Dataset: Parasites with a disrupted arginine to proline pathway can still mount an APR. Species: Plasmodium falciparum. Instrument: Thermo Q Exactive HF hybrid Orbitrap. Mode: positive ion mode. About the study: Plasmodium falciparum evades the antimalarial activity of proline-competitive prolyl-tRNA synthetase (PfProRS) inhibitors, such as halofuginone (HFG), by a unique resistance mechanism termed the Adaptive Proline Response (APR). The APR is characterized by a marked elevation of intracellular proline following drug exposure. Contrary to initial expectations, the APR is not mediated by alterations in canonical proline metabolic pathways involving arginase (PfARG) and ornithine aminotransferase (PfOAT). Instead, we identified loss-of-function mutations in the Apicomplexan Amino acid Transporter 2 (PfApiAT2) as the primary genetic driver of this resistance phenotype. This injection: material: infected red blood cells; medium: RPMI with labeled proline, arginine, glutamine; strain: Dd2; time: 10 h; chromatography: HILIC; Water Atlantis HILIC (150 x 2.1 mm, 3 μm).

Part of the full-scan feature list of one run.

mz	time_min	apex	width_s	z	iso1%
158.027	8.63	2.0e6	2	-	-
143.959	8.63	7.7e5	3	-	-
141.000	8.63	7.4e5	2	-	-
118.086	8.63	7.6e5	2	-	-
171.149	8.63	4.0e5	4	-	-
196.170	8.64	4.1e6	6	-	-
175.054	8.64	2.5e6	4	1	7
124.087	8.64	1.3e6	3	-	-
130.159	8.64	6.7e5	3	-	-
100.076	8.64	3.4e6	1	-	-
125.986	8.64	5.5e5	10	-	-
74.096	8.65	2.0e6	3	-	-
118.065	8.65	7.1e5	3	-	-
163.133	8.65	5.3e5	23	-	-
140.996	8.65	4.9e5	22	-	-
100.076	8.65	3.5e6	2	-	-
172.133	8.66	5.1e5	8	-	-
118.086	8.67	8.3e5	3	-	-
199.189	8.67	7.3e5	5	1	7
139.988	8.67	5.6e5	24	-	-
141.000	8.68	6.3e5	2	-	-
184.986	8.68	2.2e6	7	-	-
124.087	8.68	1.2e6	2	-	-
255.101	8.68	1.1e6	5	1	9
186.981	8.69	8.9e5	23	-	-
118.065	8.69	6.9e5	3	-	-
151.035	8.70	4.4e5	1	-	-
143.959	8.71	8.5e5	2	-	-
144.982	8.71	8.3e5	2	-	-
100.076	8.72	3.3e6	2	-	-
210.196	8.72	1.3e6	1	-	-
118.086	8.72	9.3e5	4	-	-
199.188	8.72	6.9e5	6	1	7
182.985	8.72	4.3e5	4	1	5
128.019	8.72	5.1e5	1	-	-
151.035	8.72	2.2e6	1	-	-
216.085	8.72	1.2e6	3	-	-
141.000	8.72	7.7e5	5	-	-
110.009	8.73	1.5e6	1	-	-
100.076	8.74	3.3e6	3	-	-
144.982	8.74	8.6e5	2	-	-
210.196	8.75	2.8e6	3	1	14
143.959	8.75	6.5e5	2	-	-
197.173	8.76	5.0e5	3	-	-
153.033	8.76	1.3e6	2	-	-
221.169	8.76	8.2e5	2	-	-
130.159	8.76	6.9e5	3	-	-
125.986	8.76	4.3e5	2	-	-
184.986	8.77	1.6e6	4	-	-
153.033	8.77	1.5e6	1	-	-
82.537	8.77	4.3e5	3	-	-
104.107	8.78	2.4e6	1	-	-
184.985	8.78	1.7e6	1	-	-
144.982	8.78	8.8e5	2	-	-
128.019	8.78	2.7e6	3	-	-
216.085	8.78	1.4e6	6	-	-
130.159	8.78	7.3e5	3	-	-
112.006	8.79	7.5e5	3	-	-
247.166	8.79	2.3e6	12	-	-
172.133	8.79	6.8e5	10	-	-
128.019	8.80	2.7e6	2	1	12
530.282	8.80	1.8e6	6	1	26
124.087	8.80	1.1e6	6	-	-
169.046	8.80	5.3e5	10	1	7
256.639	8.80	4.2e5	4	-	-
199.189	8.81	7.4e5	6	-	-
118.065	8.82	7.4e5	9	-	-
194.154	8.82	4.4e5	48	-	-
196.170	8.83	4.1e6	9	-	-
196.181	8.83	1.8e6	4	-	-
152.038	8.83	1.3e6	4	-	-
100.076	8.83	3.7e6	5	-	-
128.019	8.83	2.3e6	3	-	-
184.986	8.84	1.3e6	2	-	-
130.159	8.84	6.8e5	1	-	-
112.006	8.84	6.1e5	5	-	-
152.038	8.84	5.0e5	7	-	-
74.096	8.84	2.0e6	4	-	-
172.133	8.85	5.6e5	7	-	-
197.173	8.85	5.1e5	2	-	-
74.096	8.86	1.9e6	2	-	-
100.076	8.86	3.6e6	2	-	-
141.000	8.86	7.5e5	6	-	-
125.986	8.86	6.3e5	6	-	-
216.085	8.87	1.4e6	2	-	-
118.065	8.87	7.2e5	4	-	-
110.009	8.88	3.3e6	1	-	-
187.225	8.88	1.4e6	5	-	-
130.159	8.88	6.8e5	4	-	-
262.164	8.88	4.8e5	4	-	-
74.096	8.89	2.1e6	2	-	-
199.189	8.89	7.5e5	4	-	-
143.997	8.89	4.4e5	1	-	-
144.982	8.90	1.0e6	9	1	5
124.087	8.90	9.4e5	3	-	-
84.960	8.91	1.7e6	2	-	-
143.997	8.91	6.9e5	1	-	-
216.085	8.92	1.3e6	3	-	-
124.087	8.92	9.7e5	3	-	-
199.189	8.92	6.8e5	3	1	6
